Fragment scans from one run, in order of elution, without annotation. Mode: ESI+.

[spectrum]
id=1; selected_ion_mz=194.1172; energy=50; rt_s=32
#1 [46.4603,0.128]
#2 [49.1327,0.132]
#3 [58.0652,0.426]
#4 [64.7829,0.127]
#5 [69.7568,0.134]
#6 [90.5948,0.151]
#7 [109.7498,0.136]
#8 [135.0439,1.000]
#9 [160.3629,0.143]
#10 [194.1167,0.832]

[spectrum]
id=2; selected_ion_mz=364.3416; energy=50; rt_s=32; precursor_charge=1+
#1 [53.3364,0.857]
#2 [68.4342,0.918]
#3 [86.6608,0.851]
#4 [92.5242,1.000]
#5 [144.4412,0.774]
#6 [172.2506,0.795]
#7 [303.8625,0.917]

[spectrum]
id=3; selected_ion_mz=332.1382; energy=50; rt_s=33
#1 [57.0699,0.013]
#2 [58.0650,0.392]
#3 [91.0541,1.000]
#4 [240.2683,0.239]

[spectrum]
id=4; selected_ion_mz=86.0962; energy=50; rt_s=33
#1 [41.9449,0.346]
#2 [86.0967,1.000]

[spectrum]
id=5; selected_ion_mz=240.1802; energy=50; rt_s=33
#1 [53.9281,0.804]
#2 [80.3442,1.000]
#3 [149.1827,0.803]

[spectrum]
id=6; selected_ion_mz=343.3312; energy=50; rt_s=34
#1 [57.4585,0.868]
#2 [87.5178,0.882]
#3 [143.3067,0.870]
#4 [249.5158,1.000]
#5 [309.9882,0.839]

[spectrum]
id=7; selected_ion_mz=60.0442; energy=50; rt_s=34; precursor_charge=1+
#1 [42.0338,0.012]
#2 [43.0178,0.358]
#3 [60.0443,1.000]

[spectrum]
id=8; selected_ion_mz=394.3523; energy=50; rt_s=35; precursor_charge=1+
#1 [65.8920,0.526]
#2 [115.8853,0.564]
#3 [134.0965,0.598]
#4 [323.2595,1.000]

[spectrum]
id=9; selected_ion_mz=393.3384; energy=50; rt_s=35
#1 [50.9037,0.092]
#2 [68.9857,0.093]
#3 [198.1398,0.103]
#4 [235.8995,0.112]
#5 [250.1571,0.114]
#6 [251.1669,0.204]
#7 [322.2522,1.000]

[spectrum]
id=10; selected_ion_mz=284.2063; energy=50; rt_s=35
#1 [71.1182,0.847]
#2 [78.5220,0.852]
#3 [89.4435,0.889]
#4 [112.5611,0.815]
#5 [121.4153,0.878]
#6 [250.4565,0.896]
#7 [269.3140,1.000]

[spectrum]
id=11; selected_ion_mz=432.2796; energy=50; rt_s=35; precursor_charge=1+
#1 [84.0486,0.797]
#2 [89.0598,0.876]
#3 [90.9097,0.950]
#4 [95.1302,0.838]
#5 [100.0823,0.981]
#6 [123.9618,0.906]
#7 [139.9223,0.978]
#8 [160.9812,0.808]
#9 [245.9715,0.849]
#10 [258.2022,0.830]
#11 [270.2437,0.896]
#12 [270.2819,0.803]
#13 [276.1801,0.858]
#14 [290.8245,0.824]
#15 [316.3653,0.805]
#16 [328.1059,1.000]
#17 [328.3603,0.814]
#18 [370.8712,0.799]

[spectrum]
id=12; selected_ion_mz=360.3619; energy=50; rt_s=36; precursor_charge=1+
#1 [58.0651,0.355]
#2 [91.0543,1.000]
#3 [155.1104,0.261]
#4 [360.3588,0.584]

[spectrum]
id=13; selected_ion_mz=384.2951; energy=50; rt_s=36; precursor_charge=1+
#1 [54.7925,0.824]
#2 [59.0492,1.000]
#3 [204.6844,0.809]
#4 [212.6167,0.805]

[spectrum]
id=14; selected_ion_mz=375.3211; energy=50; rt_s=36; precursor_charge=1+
#1 [50.2856,0.909]
#2 [140.7294,0.934]
#3 [166.1355,0.967]
#4 [263.1206,0.990]
#5 [339.8611,1.000]

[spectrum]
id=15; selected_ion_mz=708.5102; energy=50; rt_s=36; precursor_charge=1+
#1 [94.0184,0.074]
#2 [147.1161,0.089]
#3 [161.1902,0.087]
#4 [251.0486,0.138]
#5 [327.0782,0.883]
#6 [383.1393,0.713]
#7 [439.2025,0.652]
#8 [489.2020,0.102]
#9 [495.2657,1.000]
#10 [551.3260,0.782]
#11 [607.3909,0.438]

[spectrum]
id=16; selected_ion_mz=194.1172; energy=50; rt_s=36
#1 [58.0652,0.284]
#2 [107.0496,0.250]
#3 [135.0441,1.000]
#4 [171.0527,0.165]
#5 [194.1167,0.990]

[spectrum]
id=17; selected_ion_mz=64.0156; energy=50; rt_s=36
#1 [48.9564,0.956]
#2 [54.7264,0.781]
#3 [57.2546,1.000]

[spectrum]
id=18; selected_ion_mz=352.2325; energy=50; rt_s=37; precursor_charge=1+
#1 [62.6717,0.721]
#2 [72.3879,1.000]
#3 [91.4648,0.973]
#4 [220.1293,0.797]

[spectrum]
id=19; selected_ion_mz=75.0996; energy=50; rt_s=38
#1 [46.7839,0.094]
#2 [75.0996,1.000]

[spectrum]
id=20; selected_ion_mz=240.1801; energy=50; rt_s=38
#1 [101.9580,0.897]
#2 [128.1028,1.000]
#3 [138.1066,0.847]
#4 [162.0579,0.844]

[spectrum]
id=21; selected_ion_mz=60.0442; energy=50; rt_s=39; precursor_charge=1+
#1 [42.0338,0.010]
#2 [43.0178,0.320]
#3 [60.0443,1.000]

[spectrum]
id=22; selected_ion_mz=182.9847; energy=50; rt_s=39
#1 [42.2738,0.528]
#2 [43.4876,0.577]
#3 [50.9496,0.479]
#4 [100.0508,0.466]
#5 [103.6498,0.552]
#6 [113.9637,1.000]
#7 [130.2009,0.572]

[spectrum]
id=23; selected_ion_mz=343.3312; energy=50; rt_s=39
#1 [61.5651,0.812]
#2 [86.9387,0.880]
#3 [238.0678,0.823]
#4 [283.5382,1.000]

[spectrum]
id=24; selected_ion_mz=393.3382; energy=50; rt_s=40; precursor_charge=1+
#1 [59.9298,0.114]
#2 [61.9993,0.113]
#3 [70.0863,0.121]
#4 [145.0370,0.115]
#5 [246.0684,0.125]
#6 [251.1675,0.200]
#7 [251.9971,0.116]
#8 [322.2524,1.000]
#9 [375.9004,0.135]

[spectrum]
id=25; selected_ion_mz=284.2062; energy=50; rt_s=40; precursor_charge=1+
#1 [52.4014,1.000]
#2 [53.8065,0.930]
#3 [119.1748,0.903]
#4 [144.3692,0.978]
#5 [259.6764,0.903]

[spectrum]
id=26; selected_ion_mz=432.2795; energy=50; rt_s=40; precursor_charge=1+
#1 [69.8969,0.809]
#2 [111.6146,1.000]
#3 [200.3882,0.899]
#4 [245.0611,0.875]

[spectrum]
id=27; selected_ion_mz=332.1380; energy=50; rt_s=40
#1 [58.0650,0.409]
#2 [91.0541,1.000]
#3 [240.2684,0.202]

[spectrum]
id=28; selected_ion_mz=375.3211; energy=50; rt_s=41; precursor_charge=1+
#1 [58.6930,0.886]
#2 [70.5367,0.846]
#3 [226.9522,0.858]
#4 [228.4372,1.000]

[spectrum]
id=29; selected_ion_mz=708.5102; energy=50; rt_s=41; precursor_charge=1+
#1 [147.1177,0.096]
#2 [147.9144,0.060]
#3 [168.0573,0.060]
#4 [251.0464,0.123]
#5 [327.0778,0.951]
#6 [383.1410,0.768]
#7 [439.2026,0.614]
#8 [457.4065,0.063]
#9 [470.1485,0.056]
#10 [495.2670,1.000]
#11 [495.3551,0.107]
#12 [551.3270,0.791]
#13 [607.3939,0.394]

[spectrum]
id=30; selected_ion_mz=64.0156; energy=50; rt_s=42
#1 [40.9585,0.958]
#2 [47.9853,1.000]
#3 [49.4583,0.974]
#4 [54.3801,0.961]

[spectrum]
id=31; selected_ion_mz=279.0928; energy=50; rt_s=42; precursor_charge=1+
#1 [50.9789,0.525]
#2 [95.5469,0.511]
#3 [127.7961,0.559]
#4 [201.0455,1.000]
#5 [279.0952,0.639]

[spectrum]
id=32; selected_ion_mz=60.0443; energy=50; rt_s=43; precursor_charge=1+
#1 [42.0338,0.012]
#2 [43.0178,0.353]
#3 [60.0443,1.000]

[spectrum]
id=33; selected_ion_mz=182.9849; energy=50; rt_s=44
#1 [47.5031,0.605]
#2 [61.7517,0.582]
#3 [71.6991,0.627]
#4 [94.9094,0.708]
#5 [113.9642,1.000]
#6 [135.8389,0.640]
#7 [156.2316,0.647]

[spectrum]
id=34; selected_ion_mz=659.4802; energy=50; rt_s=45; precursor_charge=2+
#1 [228.4286,1.000]
#2 [278.1193,0.782]
#3 [381.4366,0.657]
#4 [588.8043,0.669]

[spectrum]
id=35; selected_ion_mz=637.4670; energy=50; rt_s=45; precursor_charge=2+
#1 [173.5644,1.000]
#2 [336.0360,0.855]
#3 [337.6153,0.916]
#4 [454.0415,0.926]
#5 [552.7780,0.913]

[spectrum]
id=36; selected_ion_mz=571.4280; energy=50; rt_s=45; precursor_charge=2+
#1 [169.9912,0.884]
#2 [379.2471,1.000]

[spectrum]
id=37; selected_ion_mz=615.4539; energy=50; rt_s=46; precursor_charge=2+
#1 [130.9305,0.796]
#2 [133.0854,1.000]

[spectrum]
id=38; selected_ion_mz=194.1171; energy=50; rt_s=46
#1 [58.0651,0.319]
#2 [74.4679,0.194]
#3 [135.0439,1.000]
#4 [194.1175,0.538]

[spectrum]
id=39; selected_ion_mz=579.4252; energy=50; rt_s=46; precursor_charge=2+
#1 [133.7718,0.968]
#2 [156.9405,1.000]
#3 [194.6796,0.838]
#4 [195.0660,0.879]
#5 [378.3959,0.897]

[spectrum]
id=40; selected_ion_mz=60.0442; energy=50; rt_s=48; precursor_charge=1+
#1 [42.0337,0.013]
#2 [43.0178,0.376]
#3 [60.0443,1.000]

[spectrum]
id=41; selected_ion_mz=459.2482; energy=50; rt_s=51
#1 [119.0854,1.000]
#2 [171.7482,0.216]
#3 [234.3943,0.247]
#4 [362.3775,0.189]

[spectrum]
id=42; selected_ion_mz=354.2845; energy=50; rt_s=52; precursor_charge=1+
#1 [59.0491,1.000]
#2 [59.5319,0.228]
#3 [81.3054,0.240]
#4 [96.7234,0.224]
#5 [114.4746,0.258]
#6 [142.5170,0.240]
#7 [327.8341,0.260]

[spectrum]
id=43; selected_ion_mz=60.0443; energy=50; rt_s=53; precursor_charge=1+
#1 [42.0338,0.016]
#2 [43.0178,0.378]
#3 [60.0443,1.000]

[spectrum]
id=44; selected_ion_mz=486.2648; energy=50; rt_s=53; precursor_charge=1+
#1 [79.0329,0.107]
#2 [80.9901,0.114]
#3 [119.0854,1.000]
#4 [192.1017,0.112]
#5 [228.7986,0.140]
#6 [319.2318,0.141]

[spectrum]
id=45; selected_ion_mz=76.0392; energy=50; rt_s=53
#1 [40.9251,0.387]
#2 [76.0391,1.000]

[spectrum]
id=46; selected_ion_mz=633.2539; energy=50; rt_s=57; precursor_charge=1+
#1 [118.8536,0.336]
#2 [225.1010,0.360]
#3 [226.7478,0.418]
#4 [255.1117,0.545]
#5 [299.1388,1.000]
#6 [545.2609,0.364]
#7 [556.4598,0.350]
#8 [631.7175,0.361]

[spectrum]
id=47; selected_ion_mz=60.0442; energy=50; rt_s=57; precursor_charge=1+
#1 [42.0337,0.017]
#2 [43.0178,0.379]
#3 [60.0443,1.000]

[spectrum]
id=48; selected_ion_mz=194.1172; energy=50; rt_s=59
#1 [58.0651,0.289]
#2 [107.0490,0.335]
#3 [135.0441,1.000]
#4 [194.1173,0.677]

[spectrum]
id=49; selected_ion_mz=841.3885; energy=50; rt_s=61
#1 [454.3998,1.000]

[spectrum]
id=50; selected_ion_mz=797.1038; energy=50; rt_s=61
#1 [403.6253,0.826]
#2 [413.2638,0.885]
#3 [416.3030,0.838]
#4 [434.8535,0.928]
#5 [463.1265,0.784]
#6 [474.1749,0.850]
#7 [497.6140,0.826]
#8 [515.4195,1.000]
#9 [532.7833,0.960]
#10 [596.6565,0.883]
#11 [617.4413,0.967]
#12 [640.2350,0.832]
#13 [729.2581,0.933]

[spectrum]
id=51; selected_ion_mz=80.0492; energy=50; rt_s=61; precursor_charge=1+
#1 [40.8585,0.053]
#2 [80.0494,1.000]

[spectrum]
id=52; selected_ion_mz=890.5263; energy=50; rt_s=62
#1 [430.2628,1.000]
#2 [743.1768,0.985]

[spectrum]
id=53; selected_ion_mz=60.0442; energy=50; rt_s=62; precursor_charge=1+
#1 [42.0337,0.015]
#2 [43.0178,0.319]
#3 [60.0443,1.000]

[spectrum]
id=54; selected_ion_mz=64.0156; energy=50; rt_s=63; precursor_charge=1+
#1 [45.4938,0.942]
#2 [47.6614,1.000]

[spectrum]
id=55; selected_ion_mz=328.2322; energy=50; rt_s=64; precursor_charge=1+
#1 [51.2967,1.000]
#2 [64.0050,0.731]
#3 [67.3867,0.762]
#4 [72.2430,0.687]
#5 [109.2258,0.782]
#6 [144.8048,0.757]

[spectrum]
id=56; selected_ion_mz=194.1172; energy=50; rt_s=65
#1 [58.0653,0.352]
#2 [82.0023,0.083]
#3 [107.0492,0.145]
#4 [135.0441,1.000]
#5 [194.1171,0.485]

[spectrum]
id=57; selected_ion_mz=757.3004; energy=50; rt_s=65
#1 [84.3381,0.728]
#2 [201.5559,1.000]
#3 [211.7520,0.820]
#4 [268.1671,0.839]
#5 [525.8188,0.848]

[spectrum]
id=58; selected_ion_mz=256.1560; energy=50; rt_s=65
#1 [58.5819,0.224]
#2 [89.0596,1.000]
#3 [128.2449,0.281]

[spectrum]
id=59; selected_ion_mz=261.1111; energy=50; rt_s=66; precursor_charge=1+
#1 [63.9233,0.872]
#2 [86.0872,1.000]
#3 [93.9002,0.845]
#4 [112.0950,0.908]
#5 [128.1155,0.917]
#6 [191.0023,0.962]

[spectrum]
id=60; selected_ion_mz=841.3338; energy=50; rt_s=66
#1 [1063.6562,0.896]
#2 [1233.0668,1.000]
#3 [1969.2151,0.991]

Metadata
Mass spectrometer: Thermo Orbitrap Exploris 240
Run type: pooled QC
Run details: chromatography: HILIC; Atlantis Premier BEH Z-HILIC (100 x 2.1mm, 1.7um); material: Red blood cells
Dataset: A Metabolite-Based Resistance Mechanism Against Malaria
